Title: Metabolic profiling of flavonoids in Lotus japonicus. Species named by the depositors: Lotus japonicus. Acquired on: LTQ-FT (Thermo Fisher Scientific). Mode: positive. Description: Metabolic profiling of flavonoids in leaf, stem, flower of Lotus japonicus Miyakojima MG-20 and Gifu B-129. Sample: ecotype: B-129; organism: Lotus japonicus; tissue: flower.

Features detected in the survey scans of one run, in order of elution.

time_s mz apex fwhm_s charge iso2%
2184 561.832 2.9e4 337 1 -
2184 319.079 2.7e4 7 - -
2185 610.213 1.7e4 9 - -
2187 677.116 3.2e4 11 - -
2187 249.206 3.6e4 9 - -
2187 297.096 3.3e4 6 - -
2187 609.181 1.9e4 7 1 -
2188 647.109 2.8e4 2 - -
2189 319.079 2.2e4 4 - -
2189 473.181 1.8e4 7 - -
2189 260.113 1.7e4 6 - -
2190 379.041 3.2e4 3 - -
2190 297.097 4.9e4 6 - -
2190 845.122 1.7e4 6 - -
2191 517.095 9.8e4 8 1 -
2191 497.120 2.1e4 6 - -
2191 989.219 1.9e4 5 - -
2192 1135.191 2.3e4 6 1 51
2192 897.242 2.1e4 6 1 -
2192 333.060 1.9e4 5 - -
2193 1103.383 3.2e4 5 - -
2193 1135.285 2.0e4 5 - -
2193 247.557 8.7e4 10 2 -
2193 1073.277 6.3e4 9 - -
2193 1127.196 3.7e4 6 1 -
2193 803.168 2.0e4 5 2 -
2194 845.197 2.1e4 6 2 -
2194 1134.780 1.9e4 7 - -
2194 1127.700 3.0e4 3 - -
2195 271.188 2.3e4 6 - -
2196 249.206 4.0e4 6 - -
2196 861.245 3.0e4 11 - -
2196 289.591 2.0e4 6 - -
2196 434.116 6.9e4 12 - -
2198 378.035 8.6e4 21 - -
2198 376.038 8.3e4 10 - -
2198 433.106 3.1e4 6 - -
2198 1158.338 6.4e4 15 - -
2198 249.206 4.2e4 4 - -
2198 579.197 2.5e4 16 - -
2199 380.032 2.9e4 57 - -
2199 266.232 2.2e4 3 - -
2200 362.615 3.3e4 12 - -
2200 1017.344 3.1e4 8 - -
2200 602.156 1.8e4 16 - -
2200 457.241 1.8e4 13 - -
2200 362.612 1.7e4 10 2 -
2201 376.038 8.9e4 28 - -
2201 871.286 7.3e4 10 1 -
2201 1159.341 2.8e4 15 - -
2201 887.226 2.6e4 16 - -
2201 1177.311 2.1e4 15 - -
2201 1303.392 1.9e4 11 - -
2202 249.206 4.2e4 5 - -
2202 1176.308 2.8e4 12 2 -
2202 271.188 2.8e4 5 - -
2202 1101.655 2.4e4 24 1 -
2202 579.135 2.1e4 13 1 -
2203 589.659 2.2e4 9 2 -
2203 1466.388 2.1e4 7 - -
2204 601.153 6.8e4 19 - -
2204 887.728 3.3e4 10 - -
2204 266.232 2.8e4 5 - -
2204 609.268 1.8e4 11 - -
2205 1211.254 1.7e4 15 1 -
2205 1423.370 2.7e4 3 - -
2205 1158.298 2.6e4 3 - -
2207 378.035 7.4e4 25 - -
2207 266.232 3.0e4 7 - -
2207 1423.862 2.3e4 5 - -
2207 1134.279 1.7e4 7 2 -
2208 1073.276 9.8e4 6 - -
2208 641.171 6.8e4 8 1 -
2208 818.982 4.0e4 19 - -
2208 249.206 3.5e4 5 - -
2208 845.197 2.8e4 6 2 -
2209 814.988 7.7e4 17 1 106
2209 1127.195 4.4e4 10 1 -
2209 271.188 2.5e4 7 - -
2209 1092.250 2.0e4 7 2 -
2209 1339.302 1.8e4 5 2 -
2209 1125.644 1.7e4 18 - -
2209 820.979 1.7e4 17 - -
2209 601.140 2.2e4 2 - -
2210 497.119 4.8e4 11 - -
2210 1074.280 4.7e4 9 1 -
2210 1135.191 3.1e4 10 1 42
2210 814.965 4.1e4 4 - -
2210 812.990 3.3e4 30 - -
2210 1051.224 2.1e4 7 - -
2211 1050.723 3.6e4 6 - -
2211 333.060 3.3e4 11 - -
2211 811.918 1.8e4 14 - -
2212 248.059 4.0e4 7 - -
2212 1051.133 2.6e4 9 - -
2212 817.989 2.4e4 18 - -
2213 1126.687 6.2e4 220 - -
2213 1103.386 4.5e4 11 1 28
2213 803.168 3.6e4 12 2 -
2213 761.140 5.6e4 9 1 -
2213 1008.193 3.9e4 7 2 -
2213 505.601 3.4e4 11 2 -
2213 1050.221 2.6e4 9 - -
2214 989.219 3.4e4 10 1 -
2214 1027.176 1.8e4 11 - -
2215 761.641 4.2e4 8 - -
2215 1043.138 4.1e4 9 1 -
2215 1009.196 2.1e4 8 1 -
2216 514.087 2.5e4 10 2 -
2217 249.206 3.6e4 10 - -
2219 271.188 2.8e4 12 - -
2219 379.041 3.9e4 3 - -
2223 449.178 3.8e4 11 - -
2223 540.611 2.1e4 6 - -
2224 266.232 3.3e4 11 - -
2225 444.223 1.9e4 9 - -
2226 271.188 3.7e4 7 - -
2226 800.260 2.5e4 10 - -
2226 811.919 1.7e4 22 - -
2227 811.418 5.6e4 36 - -
2227 581.150 2.2e4 12 1 -
2231 578.151 2.1e4 10 - -
2232 266.232 3.1e4 7 - -
2233 249.206 3.9e4 9 - -
2233 1101.655 2.0e4 5 - -
2234 413.217 1.9e4 7 - -
2236 562.341 4.5e4 22 1 -
2236 380.031 7.5e4 3 - -
2237 810.916 1.1e5 40 - -
2237 378.035 6.7e4 8 - -
2238 266.232 3.2e4 5 - -
2239 271.188 3.3e4 17 - -
2239 377.041 4.7e4 3 - -
2240 378.035 7.0e4 5 1 -
2240 249.206 4.4e4 7 - -
2240 612.322 2.8e4 8 1 -
2240 761.227 6.5e4 7 1 -
2240 617.278 1.7e4 8 - -
2241 723.240 2.1e4 10 - -
2242 266.232 2.9e4 7 - -
2242 589.191 2.0e4 7 - -
2243 1225.321 4.2e4 6 1 20
2243 249.206 3.9e4 4 - -
2243 360.617 2.6e4 7 2 -
2243 1101.655 2.3e4 7 - -
2244 812.991 3.0e4 10 - -
2244 1203.340 3.0e4 7 1 -
2245 484.076 2.2e4 6 - -
2246 551.858 2.0e4 3 - -
2246 816.985 7.1e4 21 1 60
2246 1073.376 4.5e4 19 1 -
2246 303.050 4.0e4 4 - -
2246 952.152 2.3e4 6 - -
2246 815.991 2.2e4 23 - -
2247 716.124 6.7e4 18 - -
2247 1180.219 3.9e4 34 2 -
2247 967.154 2.0e4 25 - -
2247 985.123 1.9e4 6 - -
2248 378.035 8.0e4 6 - -
2248 667.297 6.8e4 9 1 -
2248 953.186 5.4e4 36 - -
2248 951.151 3.9e4 9 - -
2248 475.591 3.4e4 26 2 -
2248 810.394 7.5e4 3 - -
2249 929.198 1.1e5 16 - -
2249 488.088 2.9e4 24 - -
2251 503.058 1.6e4 31 - -
2252 930.201 5.0e4 16 1 -
2252 354.176 4.4e4 10 - -
2252 627.155 3.6e4 9 - -
2253 249.206 3.8e4 6 - -
2253 266.232 2.6e4 7 - -
2253 465.080 1.7e4 12 - -
2253 376.038 8.4e4 65 - -
2253 378.035 7.7e4 6 1 -
2254 250.208 3.7e4 6 - -
2254 468.109 2.9e4 11 - -
2254 983.117 9.9e4 37 - -
2254 303.050 7.8e4 6 - -
2254 717.127 2.4e4 19 - -
2254 271.188 2.4e4 15 - -
2255 951.151 4.4e4 27 - -
2255 993.107 2.6e4 19 - -
2255 476.092 1.8e4 23 - -
2257 480.980 7.6e4 3 - -
2257 475.585 1.7e4 24 - -
2258 478.984 3.4e4 5 - -
2258 992.114 2.9e4 19 - -
2259 420.639 1.8e4 16 2 -
2260 266.232 2.5e4 5 - -
2262 378.035 8.4e4 25 - -
2263 863.258 2.2e4 19 - -
2264 303.050 6.5e4 18 1 -
2265 465.113 4.9e4 33 - -
2265 841.253 1.7e4 10 - -
2267 467.111 8.1e4 29 - -
2267 465.120 2.0e4 31 - -
2267 465.080 1.9e4 16 - -
2268 480.983 4.1e4 3 - -
2270 609.273 1.2e5 3 - -
2270 250.209 2.6e4 4 - -
2270 271.188 2.2e4 8 - -
2270 1417.253 1.7e4 13 - -
2271 1101.655 2.2e4 13 - -
2272 1125.638 4.8e4 4 - -
2273 716.626 5.1e4 11 - -
2273 249.206 3.8e4 19 - -
2274 948.171 8.0e4 12 2 -
2274 814.988 8.0e4 14 - -
2274 991.111 7.2e4 12 1 54
2274 984.120 5.1e4 37 - -
2274 475.591 3.7e4 11 - -
2274 1181.222 3.2e4 14 - -
2274 812.990 3.2e4 15 - -
2274 1074.379 2.6e4 8 - -
2274 1447.212 2.5e4 10 1 43
2274 1412.266 2.2e4 27 2 -
2274 550.849 2.0e4 100 - -
2274 952.153 1.9e4 6 1 -
2274 817.988 1.9e4 15 - -
2275 716.124 7.3e4 11 1 -
2275 818.982 4.1e4 13 1 32
2275 266.232 3.2e4 6 - -
2275 271.188 2.9e4 4 - -
2275 983.080 8.9e4 3 - -
2276 667.297 4.1e4 12 - -
2276 233.055 2.4e4 5 - -
2277 1073.376 4.5e4 14 - -
2277 995.107 2.5e4 15 - -
2277 492.063 1.7e4 7 - -
2278 271.188 3.1e4 7 - -
2278 484.076 2.4e4 11 2 -
2279 249.206 3.6e4 6 - -
2282 810.389 1.1e5 3 - -
2282 379.036 4.0e4 3 - -
2282 654.239 2.4e4 12 - -
2283 480.979 1.7e4 2 - -
2283 503.249 2.9e4 8 - -
2284 619.202 3.4e4 13 - -
2285 550.848 1.7e4 9 - -
2288 271.188 2.8e4 3 - -
2288 540.611 2.4e4 6 - -
2289 378.035 6.7e4 7 - -
2289 249.206 4.1e4 8 - -
2289 232.551 1.8e4 5 - -
2291 596.197 1.8e4 5 - -
2293 1103.667 1.9e4 5 - -
2293 1101.655 2.1e4 8 - -
2294 271.188 3.0e4 8 - -
2294 380.032 2.1e4 8 - -
2294 550.848 1.7e4 7 - -
2295 1007.279 2.0e4 9 1 -
2296 538.228 7.2e4 11 1 -
2296 341.138 1.8e4 7 - -
2297 543.183 3.9e4 10 1 -
2298 562.334 2.1e4 52 - -
2300 810.392 9.5e4 5 - -
2300 378.035 6.6e4 12 - -
2301 377.041 7.9e4 3 - -
2301 595.163 1.8e4 4 - -
2301 249.206 3.7e4 21 - -
2302 1139.651 4.2e4 43 - -
2303 266.232 2.9e4 3 - -
2303 271.188 2.8e4 9 - -
2303 611.286 3.0e4 10 - -
2304 484.239 8.7e4 10 1 -
2304 1140.654 3.1e4 40 - -
2304 489.194 2.7e4 10 - -
2304 380.032 2.3e4 9 - -
2305 376.038 6.5e4 15 - -
2305 250.208 5.2e4 3 - -
2308 816.967 2.2e4 4 - -
2309 271.188 3.0e4 5 - -
2310 1126.638 3.5e4 2 - -
2310 828.292 1.9e4 9 - -
2310 793.255 1.8e4 10 - -
2311 810.387 7.6e4 3 1 -
2311 1139.613 4.2e4 3 - -
2312 380.032 2.1e4 14 - -
2315 271.188 2.6e4 5 - -
2315 965.195 1.8e4 15 1 -
2316 266.232 2.9e4 4 - -
2316 489.606 2.5e4 10 2 -
2316 498.092 1.9e4 7 2 -
2317 501.100 1.0e5 16 1 -
2317 239.559 7.0e4 9 2 -
2317 974.256 4.4e4 7 1 -
2317 1087.391 3.0e4 10 1 -
2317 1011.148 2.7e4 7 1 -
2317 737.147 2.1e4 7 2 -
2317 1101.655 1.9e4 8 1 -
2317 1019.143 1.8e4 7 1 -
2319 378.035 6.8e4 11 - -
2319 506.129 2.0e4 13 1 -
2320 875.260 2.8e4 9 1 -
2320 1126.640 3.1e4 6 - -
2320 1139.610 2.9e4 4 - -
2321 850.276 1.8e4 11 1 -
2322 635.254 6.6e4 12 1 -
2322 437.144 4.7e4 12 - -
2322 266.232 3.2e4 6 - -
2322 271.188 3.1e4 9 - -
2323 1103.660 3.2e4 4 - -
2323 249.206 4.2e4 17 - -
2324 379.038 5.3e4 3 - -
2324 685.197 1.9e4 9 - -
2325 250.210 3.3e4 4 - -
2325 277.141 2.4e4 3 - -
2325 333.649 4.5e4 9 2 -
2325 333.646 2.0e4 8 2 -
2326 689.279 9.8e4 10 1 9
2326 378.035 6.6e4 6 - -
2327 266.232 3.2e4 6 - -
2328 377.039 4.6e4 3 - -
2329 689.265 9.8e4 4 - -
2330 1235.379 2.7e4 9 1 -
2330 312.112 1.8e4 10 2 -
2330 281.065 1.7e4 3 - -
2331 294.596 4.3e4 9 2 -
2331 743.166 3.9e4 11 2 -
2331 1230.423 3.8e4 8 1 29
2331 312.115 3.7e4 10 2 -
2331 645.158 3.1e4 10 - -
2331 560.185 2.0e4 12 - -
2332 941.179 2.2e4 11 - -
2333 559.181 6.1e4 12 - -
2334 583.106 4.7e4 14 - -
2334 271.188 1.8e4 4 - -
2335 580.097 8.1e4 12 2 -
2335 895.102 5.3e4 15 - -
2335 380.032 2.9e4 17 - -
2335 1125.640 6.1e4 3 - -
2335 208.075 1.8e4 2 - -
2336 376.038 8.4e4 48 - -
2336 720.126 7.6e4 12 2 -
2336 249.206 3.9e4 8 - -
2336 266.232 3.1e4 10 - -
2336 578.150 2.7e4 14 - -
2336 885.146 2.6e4 14 1 -
2336 894.093 2.5e4 14 - -
2336 1101.655 2.4e4 9 - -
2336 550.849 2.3e4 89 - -
2336 281.065 2.1e4 10 - -
2336 541.189 2.0e4 14 - -
2336 853.185 1.8e4 10 - -
2336 298.092 1.6e4 4 - -
2336 629.170 1.1e5 3 - -
2337 879.129 5.0e4 15 1 -
2337 519.207 3.7e4 13 1 -
2337 536.234 3.7e4 13 - -
2337 615.043 3.5e4 17 - -
2337 1159.187 2.7e4 13 1 -
2338 853.276 8.9e4 10 1 -
2338 271.188 2.6e4 7 - -
2338 896.105 2.4e4 13 - -
2338 440.068 1.8e4 15 - -
2338 875.258 1.7e4 10 - -
2339 623.037 2.2e4 15 - -
2342 266.232 2.6e4 3 - -
2343 373.222 1.2e5 8 1 -
2344 1102.665 7.5e4 3 1 -
2344 675.246 3.0e4 3 - -
2344 384.006 1.8e4 4 - -
2344 395.204 4.3e4 14 1 -
2344 635.254 3.7e4 11 1 -
2344 249.206 3.5e4 11 1 -
2344 657.236 1.6e4 11 - -
2345 670.291 4.5e4 10 - -
2345 1101.655 2.3e4 5 - -
2345 380.032 2.3e4 12 - -
2345 271.188 2.3e4 4 - -
2345 767.418 1.9e4 8 - -
2346 859.299 5.6e4 8 1 -
2346 652.281 4.2e4 9 1 -
2346 1139.651 1.9e4 11 - -
2346 998.437 1.7e4 21 - -
2347 1143.487 1.9e4 3 - -
2349 1073.375 2.3e4 7 - -
2350 951.180 1.1e5 10 1 15
2350 232.551 5.5e4 13 2 -
2351 249.206 3.3e4 12 - -
2351 266.232 2.6e4 5 - -
2351 767.143 2.3e4 8 - -
2351 799.080 2.0e4 13 1 -
2351 562.334 1.7e4 24 - -
2352 487.085 6.2e4 15 1 -
2352 1063.166 2.5e4 8 1 -
2352 303.047 1.8e4 4 - -
2352 689.279 4.3e4 10 1 -
2353 380.032 7.9e4 4 - -
2353 333.649 2.3e4 8 - -
2354 303.047 2.7e4 3 - -
2354 625.034 1.7e4 17 - -
2354 304.640 1.6e4 9 - -
2355 880.132 3.9e4 17 - -
2355 440.068 2.0e4 13 - -
2356 467.111 3.4e4 3 - -
2356 319.021 2.1e4 5 - -
2356 896.104 3.6e4 13 - -
2356 266.232 2.8e4 5 - -
